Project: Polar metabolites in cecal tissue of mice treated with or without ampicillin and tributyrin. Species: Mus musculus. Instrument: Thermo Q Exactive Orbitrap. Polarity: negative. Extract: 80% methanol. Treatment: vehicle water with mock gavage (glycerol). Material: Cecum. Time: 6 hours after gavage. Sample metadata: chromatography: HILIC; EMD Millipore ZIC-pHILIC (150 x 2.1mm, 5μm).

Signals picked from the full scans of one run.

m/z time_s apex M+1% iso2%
250.020 847 5.4e4 - -
137.036 847 4.5e4 - -
668.057 847 4.2e4 16 23
81.953 849 7.8e4 - -
143.035 849 4.1e4 - -
80.965 849 2.8e4 - -
874.597 849 5.2e4 - -
84.009 851 3.0e5 - -
123.902 853 1.2e5 - -
149.995 853 3.5e4 - -
214.049 853 3.3e4 - -
241.083 853 3.2e4 - -
61.008 853 2.9e4 - -
750.083 853 9.3e4 - -
105.019 855 4.3e4 - -
138.020 855 3.7e4 - -
138.987 855 3.6e4 - -
255.233 855 3.1e4 - -
131.071 855 3.1e4 - -
625.069 855 6.3e4 - -
298.023 857 4.8e4 - -
287.088 857 4.3e4 - -
114.936 857 3.4e4 - -
60.978 857 3.1e4 - -
270.029 857 2.8e4 - -
521.034 859 1.7e5 12 14
771.064 859 1.3e5 20 28
537.008 859 8.8e4 13 29
646.050 859 8.1e4 18 22
787.037 859 5.8e4 21 44
662.023 859 3.7e4 21 38
302.136 860 1.6e5 - -
316.034 860 1.1e5 17 -
188.093 860 2.9e4 - -
558.989 861 6.2e4 11 21
543.018 861 5.7e4 10 -
465.140 861 5.3e4 17 -
809.019 861 4.2e4 18 30
479.924 861 3.6e4 19 14
793.045 861 3.6e4 18 28
286.978 862 1.2e5 - -
327.087 862 9.6e4 - -
140.072 862 7.4e4 - -
202.072 862 7.4e4 - -
184.061 862 5.3e4 - -
174.041 862 5.2e4 - -
161.009 862 4.4e4 - -
269.014 862 4.4e4 - -
427.150 862 4.0e4 - -
78.959 862 3.9e4 - -
264.109 862 3.9e4 - -
168.043 862 3.4e4 - -
580.972 863 3.2e4 - -
191.995 864 1.4e5 - -
144.006 864 8.9e4 - -
128.959 864 6.0e4 - -
297.972 864 5.4e4 - -
117.056 864 4.9e4 - -
208.986 864 4.3e4 - -
163.073 864 3.8e4 - -
129.014 864 3.5e4 - -
140.986 864 3.2e4 - -
207.969 864 3.1e4 - -
146.018 864 3.0e4 - -
237.988 864 2.8e4 - -
532.111 865 1.1e5 18 5
554.094 865 9.6e4 19 -
205.072 866 9.0e4 - -
138.987 866 5.0e4 - -
231.099 866 4.2e4 - -
164.000 866 3.0e4 - -
570.067 867 3.7e4 20 14
254.015 868 1.1e5 - -
59.014 868 1.1e5 - -
172.958 868 8.2e4 - -
170.021 868 7.6e4 - -
170.997 868 7.6e4 - -
95.025 868 6.4e4 - -
130.023 868 5.5e4 - -
114.020 868 5.5e4 - -
189.077 868 5.1e4 - -
238.128 868 3.7e4 - -
194.906 868 3.6e4 - -
143.071 868 3.6e4 - -
278.043 868 3.3e4 - -
146.082 868 3.1e4 - -
60.977 868 3.0e4 - -
206.031 868 2.8e4 - -
475.084 869 6.2e4 15 -
121.030 870 2.1e5 - -
109.041 870 2.1e5 - -
107.036 870 2.0e5 - -
113.036 870 1.5e5 - -
119.035 870 1.2e5 - -
110.036 870 8.4e4 - -
145.052 870 8.4e4 - -
179.997 870 7.7e4 - -
132.057 870 7.3e4 - -
92.026 870 6.2e4 - -
68.014 870 5.8e4 - -
